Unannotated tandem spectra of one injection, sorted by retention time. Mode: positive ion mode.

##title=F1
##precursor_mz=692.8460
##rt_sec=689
|| m/z || rel_int ||
|| 226.951 || 1.00 ||
|| 336.928 || 0.64 ||
|| 158.964 || 0.42 ||
|| 216.922 || 0.40 ||
|| 200.950 || 0.35 ||
|| 270.971 || 0.34 ||
|| 352.894 || 0.28 ||
|| 218.922 || 0.25 ||
|| 622.537 || 0.21 ||
|| 421.902 || 0.20 ||
|| 410.126 || 0.19 ||
|| 562.867 || 0.19 ||
|| 227.952 || 0.16 ||
|| 298.903 || 0.16 ||
|| 411.146 || 0.16 ||
|| 494.578 || 0.16 ||
|| 309.275 || 0.15 ||
|| 545.151 || 0.15 ||
//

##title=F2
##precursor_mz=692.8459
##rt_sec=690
|| m/z || rel_int ||
|| 226.952 || 1.00 ||
|| 352.883 || 0.31 ||
|| 294.942 || 0.28 ||
|| 420.883 || 0.20 ||
|| 354.907 || 0.19 ||
|| 430.916 || 0.15 ||
|| 158.964 || 0.15 ||
|| 556.841 || 0.15 ||
|| 417.996 || 0.15 ||
|| 498.904 || 0.15 ||
|| 672.707 || 0.14 ||
|| 362.933 || 0.14 ||
|| 472.915 || 0.14 ||
|| 422.875 || 0.14 ||
|| 270.985 || 0.12 ||
|| 488.002 || 0.12 ||
|| 521.225 || 0.12 ||
|| 690.561 || 0.12 ||
//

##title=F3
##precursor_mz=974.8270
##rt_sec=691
|| m/z || rel_int ||
|| 430.914 || 1.00 ||
|| 566.897 || 0.75 ||
|| 226.951 || 0.57 ||
|| 498.907 || 0.45 ||
|| 634.881 || 0.34 ||
|| 362.929 || 0.33 ||
|| 294.935 || 0.33 ||
|| 336.943 || 0.29 ||
|| 158.966 || 0.23 ||
|| 702.862 || 0.20 ||
|| 431.915 || 0.18 ||
|| 499.891 || 0.16 ||
|| 705.981 || 0.16 ||
|| 385.179 || 0.16 ||
|| 129.989 || 0.15 ||
|| 635.879 || 0.15 ||
|| 633.944 || 0.14 ||
|| 310.925 || 0.13 ||
//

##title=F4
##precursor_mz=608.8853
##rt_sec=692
|| m/z || rel_int ||
|| 336.929 || 1.00 ||
|| 200.951 || 0.82 ||
|| 404.918 || 0.37 ||
|| 265.964 || 0.37 ||
|| 226.953 || 0.30 ||
|| 378.912 || 0.26 ||
|| 270.982 || 0.25 ||
|| 430.911 || 0.23 ||
|| 472.908 || 0.22 ||
|| 268.934 || 0.15 ||
|| 263.127 || 0.14 ||
|| 519.440 || 0.13 ||
|| 606.417 || 0.13 ||
|| 227.956 || 0.12 ||
|| 319.230 || 0.12 ||
|| 469.924 || 0.11 ||
|| 604.884 || 0.11 ||
|| 129.989 || 0.11 ||
//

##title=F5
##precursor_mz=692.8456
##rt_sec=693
|| m/z || rel_int ||
|| 226.952 || 1.00 ||
|| 158.964 || 0.55 ||
|| 352.900 || 0.45 ||
|| 216.926 || 0.35 ||
|| 200.952 || 0.25 ||
|| 420.890 || 0.23 ||
|| 362.931 || 0.21 ||
|| 353.917 || 0.20 ||
|| 592.849 || 0.20 ||
|| 689.532 || 0.19 ||
|| 590.796 || 0.19 ||
|| 284.911 || 0.17 ||
|| 90.976 || 0.17 ||
|| 537.590 || 0.17 ||
|| 617.203 || 0.17 ||
|| 418.236 || 0.17 ||
|| 294.945 || 0.16 ||
|| 660.851 || 0.16 ||
//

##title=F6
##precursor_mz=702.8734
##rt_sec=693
|| m/z || rel_int ||
|| 226.952 || 1.00 ||
|| 362.927 || 0.28 ||
|| 294.939 || 0.15 ||
|| 158.965 || 0.08 ||
|| 227.961 || 0.06 ||
|| 364.933 || 0.06 ||
|| 430.918 || 0.04 ||
|| 363.929 || 0.04 ||
|| 498.909 || 0.04 ||
|| 325.235 || 0.04 ||
|| 379.927 || 0.04 ||
|| 610.859 || 0.03 ||
|| 439.163 || 0.03 ||
|| 228.103 || 0.03 ||
|| 298.968 || 0.03 ||
|| 432.118 || 0.03 ||
|| 431.916 || 0.03 ||
|| 228.954 || 0.03 ||
//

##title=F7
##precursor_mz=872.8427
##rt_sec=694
|| m/z || rel_int ||
|| 226.955 || 1.00 ||
|| 566.892 || 0.24 ||
|| 145.960 || 0.19 ||
|| 430.916 || 0.19 ||
|| 431.932 || 0.15 ||
|| 498.904 || 0.14 ||
|| 181.079 || 0.13 ||
|| 311.022 || 0.13 ||
|| 531.529 || 0.13 ||
|| 158.962 || 0.13 ||
|| 540.880 || 0.13 ||
|| 735.887 || 0.13 ||
|| 839.843 || 0.13 ||
|| 270.963 || 0.13 ||
|| 870.467 || 0.12 ||
|| 260.936 || 0.12 ||
|| 265.958 || 0.12 ||
|| 352.909 || 0.12 ||
//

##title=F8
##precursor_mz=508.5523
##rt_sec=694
|| m/z || rel_int ||
|| 508.548 || 1.00 ||
|| 371.169 || 0.23 ||
|| 158.965 || 0.19 ||
|| 197.082 || 0.15 ||
|| 218.915 || 0.14 ||
|| 338.834 || 0.14 ||
|| 302.217 || 0.14 ||
|| 155.067 || 0.12 ||
|| 205.128 || 0.12 ||
|| 195.062 || 0.12 ||
|| 240.930 || 0.12 ||
|| 268.947 || 0.12 ||
|| 242.923 || 0.11 ||
|| 505.348 || 0.11 ||
|| 256.250 || 0.10 ||
|| 237.767 || 0.10 ||
|| 226.955 || 0.10 ||
|| 461.252 || 0.10 ||
//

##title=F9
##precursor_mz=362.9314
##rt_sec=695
|| m/z || rel_int ||
|| 158.963 || 1.00 ||
|| 226.948 || 0.39 ||
|| 90.977 || 0.36 ||
|| 212.046 || 0.16 ||
|| 319.221 || 0.16 ||
|| 217.098 || 0.15 ||
|| 123.118 || 0.15 ||
|| 346.221 || 0.15 ||
|| 230.060 || 0.14 ||
|| 159.962 || 0.12 ||
|| 105.032 || 0.12 ||
|| 179.147 || 0.12 ||
|| 191.029 || 0.11 ||
|| 361.208 || 0.11 ||
|| 240.089 || 0.11 ||
|| 181.092 || 0.09 ||
|| 242.051 || 0.09 ||
|| 240.058 || 0.08 ||
//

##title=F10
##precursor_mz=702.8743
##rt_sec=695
|| m/z || rel_int ||
|| 226.951 || 1.00 ||
|| 362.930 || 0.29 ||
|| 294.937 || 0.10 ||
|| 430.914 || 0.07 ||
|| 158.965 || 0.07 ||
|| 363.932 || 0.05 ||
|| 227.950 || 0.05 ||
|| 228.967 || 0.05 ||
|| 451.890 || 0.03 ||
|| 242.929 || 0.03 ||
|| 433.976 || 0.03 ||
|| 498.892 || 0.03 ||
|| 494.865 || 0.02 ||
|| 700.540 || 0.02 ||
|| 448.318 || 0.02 ||
|| 566.877 || 0.02 ||
|| 378.922 || 0.02 ||
|| 381.288 || 0.02 ||
//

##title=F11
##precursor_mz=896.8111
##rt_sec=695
|| m/z || rel_int ||
|| 226.951 || 1.00 ||
|| 624.849 || 0.36 ||
|| 692.827 || 0.29 ||
|| 362.913 || 0.28 ||
|| 265.963 || 0.24 ||
|| 748.790 || 0.22 ||
|| 352.904 || 0.22 ||
|| 159.969 || 0.21 ||
|| 404.922 || 0.20 ||
|| 216.925 || 0.19 ||
|| 420.885 || 0.19 ||
|| 762.830 || 0.19 ||
|| 498.904 || 0.18 ||
|| 158.963 || 0.17 ||
|| 796.774 || 0.17 ||
|| 286.978 || 0.17 ||
|| 430.927 || 0.17 ||
|| 363.967 || 0.17 ||
//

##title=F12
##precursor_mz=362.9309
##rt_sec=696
|| m/z || rel_int ||
|| 158.964 || 1.00 ||
|| 226.950 || 0.81 ||
|| 90.976 || 0.36 ||
|| 180.141 || 0.21 ||
|| 179.142 || 0.17 ||
|| 347.216 || 0.17 ||
|| 159.969 || 0.17 ||
|| 240.051 || 0.15 ||
|| 312.084 || 0.12 ||
|| 307.111 || 0.10 ||
|| 336.665 || 0.08 ||
//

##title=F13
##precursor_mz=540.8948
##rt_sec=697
|| m/z || rel_int ||
|| 200.951 || 1.00 ||
|| 135.003 || 0.44 ||
|| 158.965 || 0.34 ||
|| 129.986 || 0.33 ||
|| 539.318 || 0.23 ||
|| 201.955 || 0.20 ||
|| 245.105 || 0.16 ||
|| 226.949 || 0.15 ||
|| 243.938 || 0.15 ||
|| 231.952 || 0.14 ||
|| 123.039 || 0.13 ||
|| 107.966 || 0.12 ||
|| 205.083 || 0.12 ||
|| 221.967 || 0.12 ||
|| 270.967 || 0.12 ||
|| 201.017 || 0.12 ||
|| 197.970 || 0.11 ||
|| 268.934 || 0.11 ||
//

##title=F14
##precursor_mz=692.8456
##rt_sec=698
|| m/z || rel_int ||
|| 420.887 || 1.00 ||
|| 362.918 || 0.46 ||
|| 352.898 || 0.43 ||
|| 430.912 || 0.42 ||
|| 226.952 || 0.40 ||
|| 488.874 || 0.31 ||
|| 608.865 || 0.25 ||
|| 354.901 || 0.21 ||
|| 404.903 || 0.20 ||
|| 421.904 || 0.19 ||
|| 216.918 || 0.18 ||
|| 422.884 || 0.18 ||
|| 270.975 || 0.17 ||
|| 580.876 || 0.16 ||
|| 489.990 || 0.16 ||
|| 690.448 || 0.16 ||
|| 276.940 || 0.16 ||
|| 626.346 || 0.16 ||
//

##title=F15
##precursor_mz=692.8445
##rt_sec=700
|| m/z || rel_int ||
|| 226.951 || 1.00 ||
|| 352.900 || 0.57 ||
|| 404.912 || 0.45 ||
|| 200.953 || 0.44 ||
|| 158.963 || 0.32 ||
|| 434.885 || 0.28 ||
|| 216.922 || 0.23 ||
|| 265.977 || 0.22 ||
|| 294.939 || 0.21 ||
|| 354.903 || 0.20 ||
|| 362.923 || 0.20 ||
|| 411.382 || 0.20 ||
|| 541.891 || 0.20 ||
|| 363.924 || 0.19 ||
|| 420.887 || 0.19 ||
|| 437.173 || 0.19 ||
|| 482.295 || 0.19 ||
|| 296.951 || 0.18 ||
//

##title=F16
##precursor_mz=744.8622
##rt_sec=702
|| m/z || rel_int ||
|| 200.949 || 1.00 ||
|| 336.928 || 0.72 ||
|| 404.911 || 0.56 ||
|| 226.950 || 0.54 ||
|| 540.884 || 0.34 ||
|| 268.934 || 0.34 ||
|| 265.961 || 0.30 ||
|| 430.912 || 0.26 ||
|| 266.959 || 0.24 ||
|| 158.964 || 0.24 ||
|| 150.124 || 0.23 ||
|| 268.058 || 0.23 ||
|| 514.892 || 0.19 ||
|| 566.875 || 0.19 ||
|| 479.406 || 0.19 ||
|| 294.932 || 0.19 ||
|| 135.013 || 0.18 ||
|| 362.923 || 0.18 ||
//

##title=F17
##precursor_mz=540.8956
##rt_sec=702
|| m/z || rel_int ||
|| 200.951 || 1.00 ||
|| 135.001 || 0.43 ||
|| 270.980 || 0.24 ||
|| 539.327 || 0.23 ||
|| 265.962 || 0.19 ||
|| 158.962 || 0.18 ||
|| 303.132 || 0.18 ||
|| 310.925 || 0.18 ||
|| 132.989 || 0.15 ||
|| 266.964 || 0.15 ||
|| 520.307 || 0.15 ||
|| 226.951 || 0.14 ||
|| 268.935 || 0.14 ||
|| 90.988 || 0.14 ||
|| 174.936 || 0.13 ||
|| 218.046 || 0.12 ||
|| 539.383 || 0.12 ||
|| 129.985 || 0.12 ||
//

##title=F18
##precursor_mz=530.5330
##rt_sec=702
|| m/z || rel_int ||
|| 226.952 || 1.00 ||
|| 463.178 || 0.29 ||
|| 321.136 || 0.20 ||
|| 129.985 || 0.19 ||
|| 338.938 || 0.18 ||
|| 383.895 || 0.17 ||
|| 158.967 || 0.17 ||
|| 294.940 || 0.17 ||
|| 468.949 || 0.17 ||
|| 140.145 || 0.16 ||
|| 179.067 || 0.16 ||
|| 243.934 || 0.16 ||
|| 362.928 || 0.16 ||
|| 284.011 || 0.16 ||
|| 322.250 || 0.16 ||
|| 381.311 || 0.16 ||
|| 430.889 || 0.16 ||
|| 200.950 || 0.16 ||
//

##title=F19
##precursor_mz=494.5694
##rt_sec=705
|| m/z || rel_int ||
|| 494.568 || 1.00 ||
|| 226.951 || 0.16 ||
|| 237.112 || 0.08 ||
|| 381.310 || 0.07 ||
|| 158.966 || 0.07 ||
|| 172.002 || 0.07 ||
|| 357.153 || 0.06 ||
|| 385.179 || 0.06 ||
|| 270.324 || 0.06 ||
|| 321.011 || 0.06 ||
|| 421.859 || 0.06 ||
|| 459.272 || 0.06 ||
|| 378.916 || 0.06 ||
|| 449.244 || 0.05 ||
|| 293.149 || 0.05 ||
|| 123.039 || 0.05 ||
|| 492.348 || 0.05 ||
|| 329.160 || 0.05 ||
//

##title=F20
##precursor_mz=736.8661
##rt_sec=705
|| m/z || rel_int ||
|| 226.955 || 1.00 ||
|| 634.880 || 0.38 ||
|| 430.917 || 0.35 ||
|| 702.862 || 0.29 ||
|| 276.934 || 0.19 ||
|| 566.889 || 0.18 ||
|| 462.868 || 0.17 ||
|| 242.930 || 0.17 ||
|| 227.955 || 0.16 ||
|| 498.900 || 0.16 ||
|| 699.992 || 0.16 ||
|| 158.969 || 0.16 ||
|| 270.974 || 0.16 ||
|| 407.946 || 0.16 ||
|| 472.295 || 0.15 ||
|| 499.906 || 0.15 ||
|| 610.911 || 0.15 ||
|| 291.111 || 0.15 ||
//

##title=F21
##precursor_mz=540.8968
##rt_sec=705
|| m/z || rel_int ||
|| 200.954 || 1.00 ||
|| 270.982 || 0.66 ||
|| 336.929 || 0.48 ||
|| 226.950 || 0.41 ||
|| 202.963 || 0.29 ||
|| 135.008 || 0.28 ||
|| 133.990 || 0.19 ||
|| 268.929 || 0.19 ||
|| 366.922 || 0.18 ||
|| 386.192 || 0.17 ||
|| 478.932 || 0.17 ||
|| 503.352 || 0.17 ||
|| 242.927 || 0.16 ||
|| 277.179 || 0.16 ||
|| 271.050 || 0.16 ||
|| 333.951 || 0.16 ||
|| 339.000 || 0.16 ||
|| 539.272 || 0.16 ||
//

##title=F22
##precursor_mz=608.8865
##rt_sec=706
|| m/z || rel_int ||
|| 336.927 || 1.00 ||
|| 200.953 || 0.45 ||
|| 226.955 || 0.40 ||
|| 404.913 || 0.36 ||
|| 270.979 || 0.21 ||
|| 289.152 || 0.15 ||
|| 265.965 || 0.14 ||
|| 129.989 || 0.14 ||
|| 135.001 || 0.13 ||
|| 271.985 || 0.13 ||
|| 472.922 || 0.13 ||
|| 606.349 || 0.13 ||
|| 362.926 || 0.12 ||
|| 227.953 || 0.11 ||
|| 268.974 || 0.11 ||
|| 329.138 || 0.11 ||
|| 383.167 || 0.11 ||
|| 158.966 || 0.11 ||
//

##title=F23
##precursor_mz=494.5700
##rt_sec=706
|| m/z || rel_int ||
|| 494.569 || 1.00 ||
|| 226.958 || 0.08 ||
|| 298.924 || 0.07 ||
|| 358.179 || 0.06 ||
|| 276.941 || 0.05 ||
|| 349.148 || 0.05 ||
|| 201.124 || 0.05 ||
|| 381.299 || 0.04 ||
|| 270.314 || 0.04 ||
|| 385.187 || 0.04 ||
|| 158.965 || 0.04 ||
|| 174.948 || 0.04 ||
|| 317.232 || 0.04 ||
|| 491.747 || 0.04 ||
|| 382.287 || 0.04 ||
|| 207.955 || 0.03 ||
|| 373.231 || 0.03 ||
|| 425.957 || 0.03 ||
//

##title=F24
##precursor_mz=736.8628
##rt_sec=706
|| m/z || rel_int ||
|| 226.951 || 1.00 ||
|| 430.922 || 0.45 ||
|| 362.929 || 0.30 ||
|| 702.859 || 0.24 ||
|| 394.882 || 0.23 ||
|| 601.629 || 0.19 ||
|| 200.951 || 0.18 ||
|| 321.207 || 0.18 ||
|| 265.963 || 0.18 ||
|| 587.097 || 0.17 ||
|| 158.972 || 0.17 ||
|| 242.149 || 0.16 ||
|| 566.902 || 0.15 ||
|| 495.125 || 0.15 ||
|| 270.985 || 0.14 ||
|| 379.277 || 0.14 ||
|| 432.931 || 0.14 ||
|| 500.901 || 0.14 ||
//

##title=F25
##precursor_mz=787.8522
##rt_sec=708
|| m/z || rel_int ||
|| 226.951 || 1.00 ||
|| 362.919 || 0.37 ||
|| 380.956 || 0.30 ||
|| 378.919 || 0.28 ||
|| 158.962 || 0.26 ||
|| 447.901 || 0.23 ||
|| 239.972 || 0.18 ||
|| 294.948 || 0.18 ||
|| 158.979 || 0.17 ||
|| 432.965 || 0.17 ||
|| 446.979 || 0.16 ||
|| 720.978 || 0.16 ||
|| 265.967 || 0.14 ||
|| 472.884 || 0.14 ||
|| 530.032 || 0.14 ||
|| 213.012 || 0.14 ||
|| 228.942 || 0.14 ||
|| 318.986 || 0.14 ||
//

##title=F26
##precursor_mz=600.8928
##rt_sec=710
|| m/z || rel_int ||
|| 226.952 || 1.00 ||
|| 362.920 || 0.62 ||
|| 498.900 || 0.52 ||
|| 294.936 || 0.37 ||
|| 200.957 || 0.31 ||
|| 158.964 || 0.27 ||
|| 263.141 || 0.24 ||
|| 434.888 || 0.23 ||
|| 172.066 || 0.23 ||
|| 179.064 || 0.22 ||
|| 364.919 || 0.20 ||
|| 265.969 || 0.20 ||
|| 399.187 || 0.20 ||
|| 431.913 || 0.20 ||
|| 502.882 || 0.20 ||
|| 228.971 || 0.19 ||
|| 336.947 || 0.18 ||
|| 430.913 || 0.18 ||
//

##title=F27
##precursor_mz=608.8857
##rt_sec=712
|| m/z || rel_int ||
|| 200.950 || 1.00 ||
|| 336.922 || 0.27 ||
|| 226.948 || 0.24 ||
|| 270.978 || 0.13 ||
|| 356.060 || 0.11 ||
|| 265.965 || 0.11 ||
|| 135.002 || 0.10 ||
|| 266.964 || 0.10 ||
|| 158.963 || 0.10 ||
|| 378.912 || 0.09 ||
|| 576.376 || 0.09 ||
|| 197.981 || 0.08 ||
|| 207.035 || 0.07 ||
|| 268.971 || 0.07 ||
|| 222.084 || 0.07 ||
|| 300.065 || 0.07 ||
|| 165.068 || 0.07 ||
|| 491.883 || 0.07 ||
//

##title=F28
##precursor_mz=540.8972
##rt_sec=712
|| m/z || rel_int ||
|| 200.952 || 1.00 ||
|| 135.002 || 0.53 ||
|| 226.948 || 0.43 ||
|| 158.963 || 0.38 ||
|| 129.987 || 0.32 ||
|| 197.979 || 0.22 ||
|| 237.121 || 0.19 ||
|| 181.088 || 0.19 ||
|| 473.289 || 0.19 ||
|| 538.305 || 0.19 ||
|| 539.340 || 0.19 ||
|| 206.082 || 0.19 ||
|| 323.182 || 0.18 ||
|| 504.234 || 0.18 ||
|| 224.982 || 0.17 ||
|| 270.969 || 0.17 ||
|| 378.911 || 0.16 ||
|| 242.949 || 0.15 ||
//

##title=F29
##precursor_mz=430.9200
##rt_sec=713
|| m/z || rel_int ||
|| 158.962 || 1.00 ||
|| 226.947 || 0.57 ||
|| 311.287 || 0.20 ||
|| 90.977 || 0.18 ||
|| 295.891 || 0.09 ||
|| 275.158 || 0.07 ||
|| 429.256 || 0.07 ||
|| 333.194 || 0.07 ||
|| 312.063 || 0.06 ||
|| 159.971 || 0.06 ||
|| 186.141 || 0.06 ||
|| 227.947 || 0.05 ||
|| 311.739 || 0.05 ||
|| 388.839 || 0.04 ||
|| 406.114 || 0.04 ||
|| 429.309 || 0.04 ||
|| 205.044 || 0.04 ||
|| 162.871 || 0.04 ||
//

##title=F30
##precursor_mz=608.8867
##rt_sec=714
|| m/z || rel_int ||
|| 336.924 || 1.00 ||
|| 200.951 || 0.88 ||
|| 404.914 || 0.61 ||
|| 270.974 || 0.59 ||
|| 226.950 || 0.47 ||
|| 406.955 || 0.31 ||
|| 366.901 || 0.24 ||
|| 430.907 || 0.22 ||
|| 265.963 || 0.19 ||
|| 379.935 || 0.18 ||
|| 158.962 || 0.17 ||
|| 472.912 || 0.17 ||
|| 201.949 || 0.16 ||
|| 319.155 || 0.16 ||
|| 268.964 || 0.16 ||
|| 444.996 || 0.16 ||
|| 120.001 || 0.14 ||
|| 355.066 || 0.14 ||
//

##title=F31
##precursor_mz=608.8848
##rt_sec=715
|| m/z || rel_int ||
|| 200.951 || 1.00 ||
|| 226.948 || 0.44 ||
|| 336.927 || 0.19 ||
|| 158.964 || 0.18 ||
|| 134.998 || 0.15 ||
|| 268.927 || 0.14 ||
|| 265.965 || 0.13 ||
|| 367.150 || 0.10 ||
|| 250.253 || 0.10 ||
|| 332.911 || 0.10 ||
|| 273.139 || 0.09 ||
|| 271.005 || 0.09 ||
|| 221.083 || 0.09 ||
|| 129.990 || 0.08 ||
|| 538.869 || 0.08 ||
|| 605.421 || 0.08 ||
|| 270.974 || 0.08 ||
|| 334.970 || 0.08 ||
//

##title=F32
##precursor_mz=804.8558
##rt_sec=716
|| m/z || rel_int ||
|| 226.952 || 1.00 ||
|| 430.912 || 0.50 ||
|| 362.925 || 0.40 ||
|| 227.951 || 0.29 ||
|| 498.900 || 0.21 ||
|| 702.848 || 0.19 ||
|| 336.926 || 0.17 ||
|| 778.913 || 0.16 ||
|| 270.978 || 0.16 ||
|| 294.946 || 0.16 ||
|| 457.018 || 0.16 ||
|| 803.336 || 0.15 ||
|| 363.245 || 0.15 ||
|| 771.858 || 0.15 ||
|| 420.879 || 0.15 ||
|| 595.858 || 0.15 ||
|| 608.870 || 0.15 ||
|| 734.819 || 0.15 ||
//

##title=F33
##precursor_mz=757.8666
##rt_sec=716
|| m/z || rel_int ||
|| 226.951 || 1.00 ||
|| 420.882 || 0.33 ||
|| 362.932 || 0.23 ||
|| 430.917 || 0.22 ||
|| 488.874 || 0.17 ||
|| 352.892 || 0.17 ||
|| 158.961 || 0.17 ||
|| 226.915 || 0.16 ||
|| 336.920 || 0.15 ||
|| 725.215 || 0.15 ||
|| 294.930 || 0.15 ||
|| 543.268 || 0.13 ||
|| 420.928 || 0.13 ||
|| 379.921 || 0.12 ||
|| 472.903 || 0.12 ||
|| 712.191 || 0.12 ||
|| 264.039 || 0.12 ||
|| 447.895 || 0.12 ||
//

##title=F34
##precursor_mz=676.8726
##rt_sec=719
|| m/z || rel_int ||
|| 336.922 || 1.00 ||
|| 226.951 || 0.59 ||
|| 472.895 || 0.47 ||
|| 404.914 || 0.47 ||
|| 430.913 || 0.41 ||
|| 265.962 || 0.34 ||
|| 200.956 || 0.27 ||
|| 158.965 || 0.26 ||
|| 294.931 || 0.24 ||
|| 474.938 || 0.24 ||
|| 362.929 || 0.18 ||
|| 407.141 || 0.18 ||
|| 608.874 || 0.18 ||
|| 338.932 || 0.17 ||
|| 425.702 || 0.17 ||
|| 134.997 || 0.16 ||
|| 378.918 || 0.16 ||
|| 310.911 || 0.16 ||
//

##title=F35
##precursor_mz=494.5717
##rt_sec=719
|| m/z || rel_int ||
|| 223.945 || 1.00 ||
|| 158.962 || 0.98 ||
|| 284.024 || 0.98 ||
|| 367.227 || 0.96 ||
|| 135.007 || 0.92 ||
|| 270.095 || 0.92 ||
|| 226.948 || 0.87 ||
|| 295.170 || 0.83 ||
|| 358.142 || 0.83 ||
|| 386.172 || 0.81 ||
|| 216.927 || 0.73 ||
|| 381.299 || 0.73 ||
|| 293.135 || 0.71 ||
|| 265.957 || 0.69 ||
|| 392.293 || 0.69 ||
|| 458.393 || 0.69 ||
|| 231.014 || 0.67 ||
|| 352.092 || 0.67 ||
//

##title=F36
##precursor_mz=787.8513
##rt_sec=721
|| m/z || rel_int ||
|| 226.950 || 1.00 ||
|| 362.921 || 0.42 ||
|| 294.939 || 0.22 ||
|| 243.942 || 0.19 ||
|| 404.918 || 0.17 ||
|| 430.909 || 0.17 ||
|| 242.923 || 0.15 ||
|| 557.875 || 0.14 ||
|| 310.922 || 0.13 ||
|| 336.923 || 0.13 ||
|| 446.960 || 0.13 ||
|| 380.937 || 0.13 ||
|| 530.847 || 0.13 ||
|| 229.950 || 0.12 ||
|| 378.922 || 0.12 ||
|| 420.889 || 0.12 ||
|| 265.104 || 0.12 ||
|| 271.002 || 0.12 ||
//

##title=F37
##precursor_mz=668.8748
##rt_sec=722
|| m/z || rel_int ||
|| 226.948 || 1.00 ||
|| 158.965 || 0.41 ||
|| 362.923 || 0.33 ||
|| 430.917 || 0.29 ||
|| 498.895 || 0.26 ||
|| 326.897 || 0.18 ||
|| 467.851 || 0.18 ||
|| 566.875 || 0.17 ||
|| 244.927 || 0.14 ||
|| 634.869 || 0.14 ||
|| 394.872 || 0.13 ||
|| 390.200 || 0.13 ||
|| 431.934 || 0.13 ||
|| 514.915 || 0.13 ||
|| 475.306 || 0.12 ||
|| 638.899 || 0.12 ||
|| 397.118 || 0.12 ||
|| 660.836 || 0.12 ||
//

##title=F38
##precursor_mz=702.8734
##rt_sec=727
|| m/z || rel_int ||
|| 226.951 || 1.00 ||
|| 362.925 || 0.30 ||
|| 158.965 || 0.18 ||
|| 430.909 || 0.18 ||
|| 294.939 || 0.11 ||
|| 227.954 || 0.04 ||
|| 216.915 || 0.04 ||
|| 229.008 || 0.04 ||
|| 566.890 || 0.04 ||
|| 176.977 || 0.04 ||
|| 205.062 || 0.03 ||
|| 218.920 || 0.03 ||
|| 498.923 || 0.03 ||
|| 153.050 || 0.03 ||
|| 363.917 || 0.03 ||
|| 227.255 || 0.03 ||
|| 364.943 || 0.03 ||
|| 447.892 || 0.03 ||
//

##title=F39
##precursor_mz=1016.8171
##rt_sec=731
|| m/z || rel_int ||
|| 226.950 || 1.00 ||
|| 472.904 || 0.46 ||
|| 608.879 || 0.38 ||
|| 676.862 || 0.23 ||
|| 812.836 || 0.23 ||
|| 404.917 || 0.21 ||
|| 781.847 || 0.21 ||
|| 121.061 || 0.20 ||
|| 296.995 || 0.20 ||
|| 352.895 || 0.19 ||
|| 265.967 || 0.19 ||
|| 540.881 || 0.19 ||
|| 746.918 || 0.19 ||
|| 487.352 || 0.17 ||
|| 736.799 || 0.17 ||
|| 158.969 || 0.16 ||
|| 336.914 || 0.16 ||
|| 474.939 || 0.16 ||
//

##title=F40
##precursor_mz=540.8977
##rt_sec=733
|| m/z || rel_int ||
|| 200.950 || 1.00 ||
|| 226.947 || 0.33 ||
|| 135.003 || 0.31 ||
|| 129.984 || 0.24 ||
|| 378.911 || 0.20 ||
|| 351.162 || 0.16 ||
|| 283.275 || 0.15 ||
|| 127.072 || 0.13 ||
|| 123.039 || 0.13 ||
|| 268.948 || 0.13 ||
|| 233.117 || 0.12 ||
|| 230.927 || 0.12 ||
|| 158.964 || 0.11 ||
|| 132.986 || 0.11 ||
|| 334.208 || 0.10 ||
|| 241.842 || 0.10 ||
|| 524.331 || 0.10 ||
|| 270.974 || 0.10 ||
//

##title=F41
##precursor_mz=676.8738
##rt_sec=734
|| m/z || rel_int ||
|| 336.925 || 1.00 ||
|| 404.912 || 0.79 ||
|| 472.896 || 0.67 ||
|| 226.950 || 0.57 ||
|| 200.953 || 0.53 ||
|| 158.963 || 0.49 ||
|| 362.924 || 0.36 ||
|| 401.935 || 0.29 ||
|| 294.939 || 0.28 ||
|| 265.961 || 0.25 ||
|| 406.957 || 0.22 ||
|| 381.301 || 0.21 ||
|| 333.972 || 0.19 ||
|| 475.924 || 0.19 ||
|| 403.287 || 0.17 ||
|| 556.848 || 0.17 ||
|| 608.880 || 0.16 ||
|| 476.893 || 0.16 ||
//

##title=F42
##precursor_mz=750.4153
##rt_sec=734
|| m/z || rel_int ||
|| 709.379 || 1.00 ||
|| 711.368 || 0.55 ||
|| 710.379 || 0.52 ||
|| 712.381 || 0.41 ||
|| 226.948 || 0.31 ||
|| 295.938 || 0.18 ||
|| 406.959 || 0.17 ||
|| 420.870 || 0.17 ||
|| 411.857 || 0.16 ||
|| 502.876 || 0.16 ||
|| 270.976 || 0.16 ||
|| 294.953 || 0.15 ||
|| 505.920 || 0.15 ||
|| 404.939 || 0.15 ||
|| 465.308 || 0.15 ||
|| 408.958 || 0.15 ||
|| 492.341 || 0.15 ||
|| 613.364 || 0.14 ||
//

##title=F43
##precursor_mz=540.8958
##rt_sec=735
|| m/z || rel_int ||
|| 200.952 || 1.00 ||
|| 135.001 || 0.65 ||
|| 129.984 || 0.30 ||
|| 158.961 || 0.26 ||
|| 268.996 || 0.18 ||
|| 134.014 || 0.17 ||
|| 144.075 || 0.16 ||
|| 227.959 || 0.16 ||
|| 345.360 || 0.16 ||
|| 283.285 || 0.15 ||
|| 248.938 || 0.15 ||
|| 239.952 || 0.15 ||
|| 249.151 || 0.13 ||
|| 300.305 || 0.13 ||
|| 310.926 || 0.13 ||
|| 226.953 || 0.13 ||
|| 362.924 || 0.13 ||
|| 513.356 || 0.13 ||
//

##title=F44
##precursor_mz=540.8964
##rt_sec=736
|| m/z || rel_int ||
|| 200.953 || 1.00 ||
|| 135.003 || 0.43 ||
|| 130.993 || 0.12 ||
|| 300.321 || 0.12 ||
|| 192.918 || 0.11 ||
|| 230.077 || 0.11 ||
|| 539.379 || 0.11 ||
|| 270.983 || 0.10 ||
|| 345.236 || 0.10 ||
|| 509.780 || 0.10 ||
|| 240.965 || 0.10 ||
|| 537.384 || 0.10 ||
|| 337.931 || 0.10 ||
|| 226.948 || 0.09 ||
|| 158.964 || 0.09 ||
|| 303.219 || 0.09 ||
|| 132.988 || 0.09 ||
|| 197.973 || 0.09 ||
//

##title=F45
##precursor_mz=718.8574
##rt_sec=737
|| m/z || rel_int ||
|| 226.957 || 1.00 ||
|| 243.949 || 0.31 ||
|| 648.593 || 0.31 ||
|| 244.991 || 0.30 ||
|| 336.945 || 0.26 ||
|| 647.562 || 0.25 ||
|| 647.600 || 0.25 ||
|| 216.939 || 0.19 ||
|| 106.955 || 0.18 ||
|| 511.935 || 0.18 ||
|| 227.973 || 0.17 ||
|| 472.933 || 0.17 ||
|| 550.881 || 0.17 ||
|| 385.206 || 0.17 ||
|| 499.925 || 0.17 ||
|| 191.072 || 0.16 ||
|| 200.964 || 0.16 ||
|| 294.949 || 0.16 ||
//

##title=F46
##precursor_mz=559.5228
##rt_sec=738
|| m/z || rel_int ||
|| 216.943 || 1.00 ||
|| 226.975 || 0.95 ||
|| 158.982 || 0.57 ||
|| 200.975 || 0.55 ||
|| 132.998 || 0.45 ||
|| 557.564 || 0.38 ||
|| 336.962 || 0.38 ||
|| 150.946 || 0.35 ||
|| 492.312 || 0.35 ||
|| 125.035 || 0.33 ||
|| 525.470 || 0.33 ||
|| 227.984 || 0.32 ||
|| 315.952 || 0.32 ||
|| 502.932 || 0.32 ||
|| 435.935 || 0.31 ||
|| 162.953 || 0.30 ||
|| 271.010 || 0.30 ||
|| 306.197 || 0.30 ||
//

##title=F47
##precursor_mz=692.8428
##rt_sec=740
|| m/z || rel_int ||
|| 226.990 || 1.00 ||
|| 158.994 || 0.41 ||
|| 352.968 || 0.41 ||
|| 430.985 || 0.29 ||
|| 362.980 || 0.26 ||
|| 433.007 || 0.25 ||
|| 662.539 || 0.23 ||
|| 209.153 || 0.21 ||
|| 380.927 || 0.21 ||
|| 690.629 || 0.21 ||
|| 277.232 || 0.20 ||
|| 336.990 || 0.19 ||
|| 227.990 || 0.19 ||
|| 525.957 || 0.19 ||
|| 366.971 || 0.18 ||
|| 204.027 || 0.18 ||
|| 353.981 || 0.18 ||
|| 216.961 || 0.18 ||
//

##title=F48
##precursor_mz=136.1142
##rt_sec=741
|| m/z || rel_int ||
|| 121.111 || 1.00 ||
|| 120.103 || 0.71 ||
|| 106.084 || 0.36 ||
|| 122.113 || 0.19 ||
|| 134.120 || 0.18 ||
|| 107.091 || 0.12 ||
|| 132.106 || 0.10 ||
|| 118.087 || 0.10 ||
|| 91.071 || 0.08 ||
|| 94.086 || 0.07 ||
|| 66.944 || 0.07 ||
|| 108.102 || 0.06 ||
|| 104.066 || 0.05 ||
|| 119.096 || 0.05 ||
|| 108.061 || 0.05 ||
|| 93.077 || 0.05 ||
|| 104.082 || 0.05 ||
|| 92.068 || 0.05 ||
//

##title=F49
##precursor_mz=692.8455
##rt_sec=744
|| m/z || rel_int ||
|| 226.967 || 1.00 ||
|| 200.967 || 0.37 ||
|| 216.939 || 0.32 ||
|| 362.958 || 0.29 ||
|| 434.915 || 0.24 ||
|| 352.925 || 0.24 ||
|| 404.949 || 0.22 ||
|| 381.275 || 0.18 ||
|| 472.929 || 0.17 ||
|| 265.991 || 0.16 ||
|| 294.958 || 0.14 ||
|| 132.997 || 0.14 ||
|| 311.319 || 0.14 ||
|| 498.935 || 0.14 ||
|| 502.911 || 0.14 ||
|| 311.035 || 0.13 ||
|| 437.212 || 0.13 ||
|| 556.571 || 0.13 ||
//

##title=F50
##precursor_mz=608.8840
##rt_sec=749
|| m/z || rel_int ||
|| 200.953 || 1.00 ||
|| 265.959 || 0.24 ||
|| 226.954 || 0.23 ||
|| 336.929 || 0.20 ||
|| 129.987 || 0.13 ||
|| 315.011 || 0.12 ||
|| 447.922 || 0.11 ||
|| 158.965 || 0.10 ||
|| 427.870 || 0.10 ||
|| 270.975 || 0.10 ||
|| 135.003 || 0.10 ||
|| 362.920 || 0.10 ||
|| 135.053 || 0.09 ||
|| 345.307 || 0.09 ||
|| 268.963 || 0.09 ||
|| 397.230 || 0.09 ||
|| 430.926 || 0.08 ||
|| 251.080 || 0.08 ||
//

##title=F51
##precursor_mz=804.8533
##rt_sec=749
|| m/z || rel_int ||
|| 226.951 || 1.00 ||
|| 430.911 || 0.52 ||
|| 362.921 || 0.33 ||
|| 265.973 || 0.14 ||
|| 734.826 || 0.13 ||
|| 498.902 || 0.13 ||
|| 566.881 || 0.12 ||
|| 702.859 || 0.12 ||
|| 760.610 || 0.12 ||
|| 200.950 || 0.12 ||
|| 228.953 || 0.12 ||
|| 670.180 || 0.11 ||
|| 600.849 || 0.10 ||
|| 770.862 || 0.10 ||
|| 475.372 || 0.10 ||
|| 608.881 || 0.10 ||
|| 759.217 || 0.10 ||
|| 326.891 || 0.09 ||
//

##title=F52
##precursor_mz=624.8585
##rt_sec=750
|| m/z || rel_int ||
|| 226.949 || 1.00 ||
|| 216.921 || 0.51 ||
|| 200.949 || 0.33 ||
|| 270.971 || 0.33 ||
|| 298.911 || 0.31 ||
|| 434.883 || 0.21 ||
|| 399.184 || 0.20 ||
|| 294.936 || 0.19 ||
|| 129.987 || 0.19 ||
|| 284.926 || 0.19 ||
|| 502.857 || 0.19 ||
|| 463.300 || 0.18 ||
|| 230.928 || 0.18 ||
|| 590.353 || 0.18 ||
|| 423.211 || 0.17 ||
|| 555.350 || 0.17 ||
|| 337.925 || 0.16 ||
|| 352.902 || 0.16 ||
//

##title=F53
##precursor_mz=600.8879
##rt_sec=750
|| m/z || rel_int ||
|| 226.951 || 1.00 ||
|| 362.926 || 0.51 ||
|| 498.896 || 0.42 ||
|| 158.962 || 0.30 ||
|| 200.949 || 0.24 ||
|| 431.918 || 0.24 ||
|| 430.914 || 0.20 ||
|| 259.917 || 0.17 ||
|| 535.214 || 0.17 ||
|| 329.249 || 0.16 ||
|| 396.881 || 0.16 ||
|| 329.957 || 0.16 ||
|| 150.129 || 0.16 ||
|| 260.952 || 0.15 ||
|| 466.871 || 0.14 ||
|| 598.909 || 0.14 ||
|| 228.954 || 0.14 ||
|| 326.893 || 0.14 ||
//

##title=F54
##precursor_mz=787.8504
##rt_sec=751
|| m/z || rel_int ||
|| 226.951 || 1.00 ||
|| 242.942 || 0.41 ||
|| 430.914 || 0.40 ||
|| 242.922 || 0.31 ||
|| 448.905 || 0.29 ||
|| 311.929 || 0.29 ||
|| 158.962 || 0.26 ||
|| 447.906 || 0.25 ||
|| 378.910 || 0.25 ||
|| 311.010 || 0.23 ||
|| 186.996 || 0.23 ||
|| 498.905 || 0.21 ||
|| 227.957 || 0.19 ||
|| 337.913 || 0.19 ||
|| 449.905 || 0.19 ||
|| 312.908 || 0.19 ||
|| 741.898 || 0.19 ||
|| 309.979 || 0.19 ||
//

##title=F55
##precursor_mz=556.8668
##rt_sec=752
|| m/z || rel_int ||
|| 226.947 || 1.00 ||
|| 216.923 || 0.56 ||
|| 145.964 || 0.32 ||
|| 158.964 || 0.30 ||
|| 336.926 || 0.28 ||
|| 298.926 || 0.23 ||
|| 204.059 || 0.23 ||
|| 200.951 || 0.22 ||
|| 231.919 || 0.21 ||
|| 555.283 || 0.21 ||
|| 554.852 || 0.19 ||
|| 299.914 || 0.18 ||
|| 430.917 || 0.18 ||
|| 240.910 || 0.17 ||
|| 353.089 || 0.16 ||
|| 135.005 || 0.15 ||
|| 218.922 || 0.15 ||
|| 308.905 || 0.15 ||
//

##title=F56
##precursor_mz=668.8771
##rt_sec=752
|| m/z || rel_int ||
|| 226.961 || 1.00 ||
|| 430.941 || 0.50 ||
|| 362.939 || 0.42 ||
|| 363.945 || 0.32 ||
|| 431.919 || 0.31 ||
|| 265.973 || 0.25 ||
|| 325.073 || 0.21 ||
|| 498.935 || 0.21 ||
|| 224.970 || 0.20 ||
|| 235.148 || 0.19 ||
|| 404.941 || 0.18 ||
|| 499.921 || 0.18 ||
|| 317.928 || 0.18 ||
|| 432.927 || 0.18 ||
|| 464.906 || 0.17 ||
|| 536.856 || 0.17 ||
|| 270.992 || 0.17 ||
|| 466.238 || 0.17 ||
//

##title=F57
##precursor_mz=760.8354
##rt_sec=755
|| m/z || rel_int ||
|| 226.976 || 1.00 ||
|| 422.931 || 0.52 ||
|| 200.977 || 0.45 ||
|| 472.966 || 0.32 ||
|| 362.963 || 0.31 ||
|| 216.949 || 0.29 ||
|| 336.966 || 0.29 ||
|| 352.938 || 0.25 ||
|| 566.979 || 0.25 ||
|| 570.939 || 0.23 ||
|| 645.874 || 0.22 ||
|| 498.973 || 0.22 ||
|| 608.951 || 0.22 ||
|| 271.012 || 0.21 ||
|| 434.942 || 0.21 ||
|| 466.911 || 0.20 ||
|| 490.882 || 0.19 ||
|| 294.978 || 0.18 ||
//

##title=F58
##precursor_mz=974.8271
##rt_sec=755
|| m/z || rel_int ||
|| 226.979 || 1.00 ||
|| 566.958 || 0.61 ||
|| 498.962 || 0.52 ||
|| 430.963 || 0.46 ||
|| 362.969 || 0.33 ||
|| 294.972 || 0.28 ||
|| 702.947 || 0.21 ||
|| 158.984 || 0.20 ||
|| 636.954 || 0.20 ||
|| 635.960 || 0.16 ||
|| 499.941 || 0.15 ||
|| 500.968 || 0.14 ||
|| 634.949 || 0.14 ||
|| 259.983 || 0.13 ||
|| 363.960 || 0.12 ||
|| 704.957 || 0.12 ||
|| 472.963 || 0.11 ||
|| 501.032 || 0.11 ||
//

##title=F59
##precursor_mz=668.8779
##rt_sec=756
|| m/z || rel_int ||
|| 226.978 || 1.00 ||
|| 158.981 || 0.64 ||
|| 430.963 || 0.60 ||
|| 362.967 || 0.41 ||
|| 396.948 || 0.25 ||
|| 498.969 || 0.23 ||
|| 294.976 || 0.20 ||
|| 326.944 || 0.17 ||
|| 566.954 || 0.17 ||
|| 227.057 || 0.15 ||
|| 283.288 || 0.14 ||
|| 311.336 || 0.14 ||
|| 325.090 || 0.13 ||
|| 159.008 || 0.13 ||
|| 546.950 || 0.13 ||
|| 159.989 || 0.12 ||
|| 242.959 || 0.12 ||
|| 281.967 || 0.12 ||
//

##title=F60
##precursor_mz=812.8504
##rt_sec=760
|| m/z || rel_int ||
|| 150.128 || 1.00 ||
|| 226.950 || 0.50 ||
|| 472.903 || 0.42 ||
|| 200.951 || 0.40 ||
|| 430.912 || 0.40 ||
|| 151.131 || 0.39 ||
|| 540.892 || 0.34 ||
|| 362.927 || 0.29 ||
|| 611.951 || 0.24 ||
|| 469.913 || 0.24 ||
|| 474.933 || 0.24 ||
|| 537.900 || 0.24 ||
|| 404.912 || 0.23 ||
|| 472.942 || 0.22 ||
|| 702.861 || 0.22 ||
|| 498.901 || 0.20 ||
|| 608.879 || 0.20 ||
|| 270.979 || 0.18 ||
//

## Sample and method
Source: Acropora yongei
MS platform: maXis
Extract: 70% methanol
Method: C18 UPLC, positive ESI, maXis Q-TOF
Material: coral tissue extract
Data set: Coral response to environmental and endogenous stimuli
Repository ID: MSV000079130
